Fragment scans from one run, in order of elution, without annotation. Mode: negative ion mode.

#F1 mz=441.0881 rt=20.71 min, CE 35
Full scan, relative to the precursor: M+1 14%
193.0808;172
337.1007;20
341.1407;26
379.0811;891
397.1955;999

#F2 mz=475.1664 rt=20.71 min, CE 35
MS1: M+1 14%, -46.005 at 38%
341.1591;23
385.0390;78
429.1984;999
457.2456;23

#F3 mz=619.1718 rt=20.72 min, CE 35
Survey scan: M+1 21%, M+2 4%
412.1503;82
429.1884;332
430.2462;661
453.1976;25
454.0873;42
471.2308;168
472.1533;327
494.4161;29
508.2750;34
525.3455;43
526.2120;80
543.3624;169
544.2044;539
587.2805;176
588.2327;999
602.1593;291

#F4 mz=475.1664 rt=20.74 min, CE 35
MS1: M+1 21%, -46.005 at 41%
340.9244;26
429.2178;999
444.8738;22
456.9409;30

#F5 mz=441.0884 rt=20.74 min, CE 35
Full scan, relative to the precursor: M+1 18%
193.0258;226
306.9644;25
341.1165;26
379.1355;834
395.2422;33
397.0395;999
411.0354;69
423.2204;29

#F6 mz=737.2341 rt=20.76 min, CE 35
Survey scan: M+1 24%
265.1292;119
282.9795;54
317.1119;84
329.2299;68
397.2353;85
415.3282;42
449.3091;61
470.9127;39
543.4448;33
547.2993;35
601.1929;62
643.5822;33
661.3556;90
676.1721;34
677.3624;51
704.7130;70
705.3282;999
719.0949;99

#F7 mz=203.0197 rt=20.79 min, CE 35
69.0576;398
70.9718;30
72.9830;106
78.9669;54
85.0312;26
86.9617;117
97.0394;999
113.0333;41
114.9890;327
116.9429;28
123.0103;26
128.9855;108
140.9116;751
156.0566;89
157.0009;26
158.0660;32
159.0521;95
185.0213;203

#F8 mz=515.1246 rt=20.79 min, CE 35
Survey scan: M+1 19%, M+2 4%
154.8971;103
173.0002;999
341.2204;243
346.3625;42
371.3159;50
380.8965;90
384.9525;58
387.1865;65
394.1630;77
400.0330;44
427.1188;78
455.2547;273
469.1340;108
470.4974;58
471.2509;86
472.9396;116
473.5648;76
496.2198;88

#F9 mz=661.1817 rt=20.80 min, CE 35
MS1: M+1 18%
393.2050;30
411.2216;56
453.1002;72
456.9410;25
471.1996;725
495.2411;35
513.2850;174
535.1427;50
563.1159;31
567.2128;110
569.1573;58
585.3304;365
601.0815;132
617.3754;30
619.2043;79
629.2023;999
643.2137;170

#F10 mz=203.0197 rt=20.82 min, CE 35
68.9675;402
70.9488;30
72.9916;116
78.9716;63
84.9277;28
87.0178;180
97.0071;999
111.0512;28
112.9902;43
115.0354;379
117.0219;46
128.9345;101
131.0538;23
140.9697;798
156.0603;24
166.8615;23
184.9729;163

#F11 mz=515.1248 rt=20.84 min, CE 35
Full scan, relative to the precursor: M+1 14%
172.9475;999
232.1820;67
265.2776;160
311.0784;88
322.8130;652
340.0963;98
341.1077;78
401.3541;51
411.0829;154
423.3621;51
434.8732;288
452.8713;61
453.8102;67
455.1612;484
469.3599;109
471.1677;300
473.2741;337
495.2939;115

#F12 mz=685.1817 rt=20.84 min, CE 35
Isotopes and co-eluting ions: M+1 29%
303.1074;39
321.1331;49
345.0390;63
363.1143;54
437.1772;31
481.0807;33
521.0665;323
539.1107;89
581.2706;211
625.2211;244
655.1791;22
667.1118;999

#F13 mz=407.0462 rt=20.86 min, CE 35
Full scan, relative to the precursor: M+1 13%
191.0269;41
193.0998;31
198.9173;21
202.9348;600
232.8675;241
272.2267;44
275.0097;140
303.0461;999
306.0706;62
307.1633;59
315.0887;34
345.2047;36
347.0208;21
389.0128;888

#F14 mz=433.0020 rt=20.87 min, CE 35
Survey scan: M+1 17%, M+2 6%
173.0540;20
190.9739;999
203.0285;98
306.1651;21
328.9547;69
401.9626;30
403.0002;108
415.1830;129

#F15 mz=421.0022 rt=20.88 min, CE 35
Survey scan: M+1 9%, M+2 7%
191.0082;999
316.1057;31
316.9297;35
402.1222;20
403.0086;52

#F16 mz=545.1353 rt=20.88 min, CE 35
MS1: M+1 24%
203.1123;999
336.8492;24
352.9713;38
371.1022;20
395.0090;27
401.1511;88
447.1338;37
456.8350;60
458.2815;33
480.8936;76
485.3680;28
515.1266;79
527.1314;63
527.8799;72

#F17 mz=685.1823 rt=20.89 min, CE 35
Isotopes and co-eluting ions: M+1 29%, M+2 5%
217.0485;25
303.1621;55
321.1367;55
343.0253;20
345.1882;60
363.2510;36
481.1648;30
521.1696;204
539.1492;129
581.2478;245
625.2861;139
641.3080;87
667.1984;999

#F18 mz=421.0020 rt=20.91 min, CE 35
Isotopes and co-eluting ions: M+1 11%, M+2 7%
191.0475;999
316.0566;20
316.9305;36
402.2878;20
403.0771;44

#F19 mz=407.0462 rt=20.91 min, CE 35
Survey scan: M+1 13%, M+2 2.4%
190.9796;50
192.0289;34
198.9382;47
203.0513;326
233.0001;227
272.1761;31
274.9243;133
284.9433;34
303.0894;999
306.1174;46
389.1095;806

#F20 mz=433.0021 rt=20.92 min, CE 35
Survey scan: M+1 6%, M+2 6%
190.9807;999
203.0676;75
329.1010;112
402.9080;47
415.0529;139

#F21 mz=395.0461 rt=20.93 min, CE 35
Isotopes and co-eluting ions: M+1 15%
143.1167;133
240.9867;254
254.0498;961
260.9868;349
269.0171;516
290.9879;272
303.2206;201
309.3102;466
333.7825;761
335.1705;290
377.7414;999

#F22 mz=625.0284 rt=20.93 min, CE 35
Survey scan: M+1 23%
329.1218;88
415.3583;24
421.0919;691
433.0346;999
450.9807;23
478.7451;61
504.1864;23

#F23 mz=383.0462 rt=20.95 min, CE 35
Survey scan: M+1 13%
159.0491;30
253.2007;30
281.2341;35
323.2184;387
338.9493;97
341.1716;999
364.8336;92

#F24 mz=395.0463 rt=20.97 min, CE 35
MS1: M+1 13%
191.0853;308
272.1761;188
273.2949;150
306.1447;141
309.0949;196
331.1465;511
333.3395;481
349.0442;999
350.8077;150
366.8095;249
378.0028;105

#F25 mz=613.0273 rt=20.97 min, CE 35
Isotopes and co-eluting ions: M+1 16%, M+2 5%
402.9928;49
420.9414;999

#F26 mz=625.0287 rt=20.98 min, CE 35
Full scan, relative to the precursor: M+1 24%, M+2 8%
259.8013;24
378.7634;25
414.9891;48
421.0890;999
433.1446;589

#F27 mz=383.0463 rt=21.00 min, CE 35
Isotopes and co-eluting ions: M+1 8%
160.8894;37
191.0987;22
241.0075;33
251.1214;21
261.9409;29
308.9690;35
323.1612;97
336.9440;23
339.1211;28
341.0074;999
365.1389;28

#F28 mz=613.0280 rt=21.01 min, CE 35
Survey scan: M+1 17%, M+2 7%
403.0170;30
421.0005;999

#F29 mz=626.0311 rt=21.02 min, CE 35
200.0424;84
200.9224;34
228.0315;59
283.2820;52
302.0126;89
332.0245;45
417.9294;48
436.0880;999
492.2902;206
610.1047;142

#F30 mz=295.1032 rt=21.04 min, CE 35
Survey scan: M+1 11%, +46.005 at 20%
88.9636;45
101.0265;70
113.0083;63
115.0288;166
119.0110;71
130.9117;23
133.0020;999
143.0558;20
174.9960;48
187.0287;25

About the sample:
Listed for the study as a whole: Petroselinum crispum, blank sample
MS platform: LTQ-FT (Thermo Fisher Scientific)
Run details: treatment: greenhouse grown; cultivar: Paramount; tissue: shoot
Title: LC-MS analysis of parsley
Accession: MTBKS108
